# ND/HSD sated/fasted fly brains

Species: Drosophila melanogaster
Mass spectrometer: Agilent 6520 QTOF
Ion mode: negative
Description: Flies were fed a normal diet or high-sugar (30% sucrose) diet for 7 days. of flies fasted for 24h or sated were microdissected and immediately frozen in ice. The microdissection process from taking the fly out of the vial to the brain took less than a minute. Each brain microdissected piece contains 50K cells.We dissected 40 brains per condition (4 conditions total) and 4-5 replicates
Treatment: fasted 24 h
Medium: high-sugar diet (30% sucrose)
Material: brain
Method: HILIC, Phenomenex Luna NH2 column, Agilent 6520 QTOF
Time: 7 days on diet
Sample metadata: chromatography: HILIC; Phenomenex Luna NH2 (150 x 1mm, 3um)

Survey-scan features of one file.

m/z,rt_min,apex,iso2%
133.029,19.04,1.6e4,-
154.963,19.04,1.6e4,-
119.035,19.04,1.2e4,-
136.952,19.04,4.6e3,-
318.995,19.04,4.5e3,-
258.938,19.06,3.3e3,-
240.021,19.06,2.1e3,-
314.981,19.09,2.7e3,-
236.999,19.11,3.8e3,-
292.901,19.14,4.2e3,-
96.979,19.14,3.8e3,-
173.968,19.14,2.5e3,-
174.965,19.14,2.3e3,-
343.028,19.16,8.2e3,-
428.991,19.16,2.9e3,-
531.096,19.16,2.5e3,-
498.980,19.18,4.7e3,-
266.944,19.21,3.3e3,-
188.965,19.21,2.7e3,-
258.928,19.24,4.7e3,-
606.076,19.28,1.6e4,6
425.083,19.29,6.9e3,17
310.903,19.29,2.9e3,-
252.916,19.29,2.3e3,-
396.866,19.31,6.8e3,24
155.948,19.31,2.9e3,-
348.906,19.31,2.5e3,-
370.872,19.31,2.1e3,-
336.899,19.33,1.0e4,-
292.893,19.33,6.5e3,-
258.922,19.33,5.3e3,-
352.859,19.33,2.3e3,-
288.952,19.34,6.8e3,-
366.927,19.34,4.2e3,-
444.906,19.34,2.3e3,-
565.048,19.38,1.1e4,6
198.956,19.38,2.1e3,-
233.925,19.39,2.1e3,-
474.844,19.41,4.5e3,30
286.914,19.41,3.0e3,-
207.071,19.41,2.7e3,-
208.936,19.41,2.3e3,-
232.926,19.43,1.2e4,-
337.899,19.43,2.4e3,-
210.921,19.43,2.2e3,-
156.946,19.43,2.1e3,-
310.900,19.44,3.0e3,-
335.903,19.44,2.7e3,-
275.089,19.46,5.2e3,-
116.963,19.49,2.3e3,-
502.009,19.51,1.7e4,14
579.986,19.51,7.2e3,19
597.997,19.51,2.5e3,-
657.963,19.51,2.4e3,-
424.031,19.53,1.7e4,8
368.037,19.53,6.7e3,-
517.026,19.53,4.1e3,-
406.020,19.53,4.0e3,-
384.011,19.53,3.9e3,-
439.050,19.53,3.2e3,-
134.047,19.53,2.8e3,-
561.975,19.53,2.3e3,-
346.055,19.54,1.7e5,2
361.073,19.54,3.4e4,-
693.117,19.54,5.0e3,-
360.072,19.54,4.3e3,-
708.136,19.54,2.3e3,-
291.082,19.56,7.8e3,-
444.031,19.58,1.1e4,-
466.013,19.58,3.0e3,-
112.937,19.58,3.0e3,-
459.049,19.58,2.6e3,-
187.000,19.64,3.8e3,-
165.019,19.66,2.3e5,1
77.041,19.66,1.7e4,-
121.030,19.68,2.7e5,1
284.978,19.68,2.8e3,-
216.928,19.79,4.6e3,-
176.939,19.81,4.9e3,-
194.944,19.83,4.0e3,-
78.960,19.83,2.5e3,-
198.919,19.83,2.4e3,-
174.947,19.84,3.0e4,-
314.888,19.84,3.1e3,-
236.904,19.89,4.2e3,-
254.914,19.89,3.9e3,-
374.846,19.93,3.1e3,-
296.873,19.94,2.7e3,-
434.820,19.94,2.1e3,-
312.890,19.96,1.0e4,51
372.857,19.96,4.5e3,63
330.900,19.96,3.8e3,-
338.888,19.96,3.4e3,-
156.941,19.96,2.9e3,-
434.815,19.96,2.4e3,-
175.947,19.96,2.2e3,-
234.914,19.98,1.5e4,-
252.923,19.98,7.8e3,-
390.867,19.98,5.0e3,-
294.881,19.98,4.8e3,-
398.853,19.98,2.2e3,19
291.083,19.99,1.3e4,4
186.999,20.13,2.4e3,-
386.033,20.16,8.7e3,17
270.885,20.31,2.1e3,-
611.144,20.33,3.5e4,15
305.069,20.33,5.2e3,-
633.126,20.33,3.8e3,-
649.099,20.33,2.4e3,33
272.882,20.34,1.0e4,27
194.908,20.34,9.9e3,-
350.860,20.34,3.4e3,-
207.068,20.34,2.9e3,-
306.076,20.34,2.5e3,-
643.116,20.44,4.3e3,23
194.905,20.49,3.0e3,-
440.025,20.58,2.3e3,-
370.020,20.58,2.1e3,-
362.051,20.59,2.4e4,-
370.868,20.86,2.2e3,-
580.971,21.03,4.1e3,21
347.040,21.04,3.6e4,3
502.993,21.04,8.3e3,15
425.017,21.06,4.7e3,-
369.021,21.06,2.5e3,-
270.882,21.06,2.2e3,-
270.881,21.18,2.5e3,-
286.912,21.19,3.5e3,-
210.917,21.24,3.5e3,-
208.934,21.26,2.8e3,-
192.903,21.29,2.5e3,-
275.017,21.34,3.0e3,-
210.920,21.36,3.4e3,-
380.988,21.64,3.9e3,-
417.097,21.64,2.4e3,-
179.029,21.64,2.1e3,-
301.014,21.66,1.5e4,8
196.036,21.66,2.8e3,-
371.975,21.66,2.6e3,-
111.009,21.66,2.5e3,-
179.030,21.66,2.2e3,-
197.040,21.68,1.1e5,2
191.019,21.68,3.0e4,-
377.993,21.68,9.5e3,-
134.037,21.68,3.8e3,-
450.948,21.68,2.5e3,22
378.991,21.69,3.6e4,11
372.971,21.69,1.0e4,13
116.026,21.71,1.6e4,-
456.968,21.71,7.1e3,15
294.994,21.71,5.2e3,-
300.016,21.71,4.4e3,-
184.985,21.86,2.3e3,-
210.918,21.99,3.9e3,-
194.938,22.11,3.8e3,-
156.945,22.16,5.6e3,-
227.945,22.16,3.9e3,-
132.936,22.16,3.5e3,-
149.968,22.16,2.7e3,-
323.932,22.18,9.7e3,-
167.978,22.18,8.3e3,-
245.955,22.18,6.4e3,-
401.910,22.18,5.1e3,16
78.960,22.18,2.6e3,-
479.887,22.19,2.4e3,26
138.937,22.21,2.1e3,-
192.903,22.34,2.7e3,-
257.924,22.51,2.4e3,-
214.913,22.53,2.3e3,-
343.995,22.56,2.4e3,-
426.021,22.68,1.5e4,-
440.039,22.68,3.1e3,-
441.040,22.69,1.3e4,-
116.963,22.71,3.5e3,-
270.881,22.74,3.4e3,-
414.874,22.76,4.6e3,-
552.818,22.76,2.2e3,-
210.919,22.78,4.4e3,-
293.891,22.89,3.3e3,-
517.037,22.89,2.8e3,19
343.072,22.91,2.5e3,-
1040.038,22.94,8.7e3,-
259.921,23.04,2.1e3,-
338.985,23.13,3.0e3,-
345.009,23.14,3.7e3,-
338.988,23.16,2.7e3,-
230.530,23.36,4.0e3,-
308.506,23.36,2.6e3,-
462.065,23.39,3.3e3,-
194.939,23.52,3.4e3,-
293.893,23.92,3.0e3,-
259.921,23.94,2.2e3,-
257.925,24.12,2.7e3,-
210.919,24.64,3.6e3,-
270.882,24.91,2.7e3,-
430.834,25.16,2.1e3,-
210.919,25.27,3.2e3,-
430.834,25.34,2.2e3,-
259.920,25.39,2.1e3,-
270.882,25.66,3.1e3,-
259.922,25.89,2.3e3,-
656.792,26.31,2.5e3,-
311.903,26.51,2.1e3,-
534.809,26.72,7.5e3,-
594.776,26.72,2.2e3,-
155.947,26.74,7.2e3,-
552.818,26.74,3.2e3,-
116.963,26.74,2.8e3,-
259.919,26.74,2.4e3,-
533.812,26.74,2.1e3,-
172.958,26.77,9.2e4,-
154.948,26.77,6.5e4,-
233.924,26.77,4.9e3,-
257.925,26.77,3.4e3,-
132.936,26.77,2.5e3,-
232.925,26.79,2.9e4,-
136.937,26.79,1.7e4,-
258.921,26.79,1.2e4,-
173.958,26.79,9.3e3,-
194.939,26.79,3.7e3,-
457.832,26.79,2.9e3,-
536.807,26.79,2.8e3,-
535.808,26.81,3.2e3,-
638.783,26.81,2.3e3,-
430.835,26.82,2.6e3,-
214.914,26.92,2.6e3,-
520.847,26.94,2.1e3,-
132.937,27.04,2.1e3,-
352.858,27.06,5.5e3,-
577.819,27.06,3.2e3,-
519.849,27.06,3.0e3,-
225.011,27.07,6.3e3,-
440.872,27.07,6.1e3,-
578.816,27.07,6.0e3,39
500.839,27.07,3.9e3,-
311.904,27.07,2.1e3,-
474.842,27.09,2.0e4,29
517.852,27.09,3.1e3,-
259.921,27.09,2.9e3,-
380.906,27.09,2.5e3,-
292.892,27.11,2.1e4,-
395.868,27.11,7.0e3,-
274.881,27.11,5.0e3,-
336.899,27.12,4.0e4,-
412.825,27.12,5.2e3,-
439.875,27.12,3.2e3,-
338.897,27.14,7.1e3,-
370.868,27.14,5.9e3,-
293.891,27.16,4.7e3,-
458.830,27.16,2.2e3,-
396.865,27.17,2.6e4,23
314.026,27.17,1.9e4,-
335.902,27.17,1.1e4,-
310.902,27.17,1.0e4,-
518.849,27.17,6.8e3,-
414.874,27.17,6.3e3,-
318.888,27.17,2.8e3,-
441.872,27.17,2.2e3,-
294.889,27.19,5.0e3,-
210.921,27.19,3.9e3,-
337.898,27.21,1.1e4,-
456.832,27.21,6.9e3,-
473.845,27.21,4.9e3,-
255.233,27.36,3.2e3,-
923.732,27.37,3.1e3,-
286.912,27.41,5.8e3,-
695.464,27.42,3.0e3,-
851.418,27.42,2.4e3,-
697.481,27.46,4.0e3,-
853.434,27.47,3.7e3,-
248.973,27.49,1.1e4,-
855.450,27.51,2.2e3,-
699.495,27.51,2.1e3,-
288.909,27.61,3.3e3,-
283.263,27.61,2.3e3,-
723.480,28.04,2.1e3,-
270.881,28.37,2.3e3,-
318.888,28.52,2.1e3,-
234.922,28.64,2.4e3,-
310.902,28.72,3.7e3,-
500.842,28.81,2.3e3,-
500.839,29.49,2.2e3,-
210.924,30.26,2.8e3,-
248.971,31.12,2.7e3,-
210.922,31.44,2.3e3,-
210.927,31.66,2.2e3,-
210.924,32.17,2.4e3,-
435.084,32.34,2.2e3,-
210.923,32.51,2.5e3,-
210.925,32.84,2.6e3,-
210.923,33.07,3.3e3,-
176.045,33.27,2.3e3,-
210.926,34.11,2.5e3,-
210.923,34.44,2.1e3,-
210.922,34.66,2.8e3,-
248.973,34.96,3.9e3,-
210.924,34.96,2.8e3,-
210.922,35.14,2.4e3,-
983.996,35.17,2.2e3,-
210.924,36.07,2.7e3,-
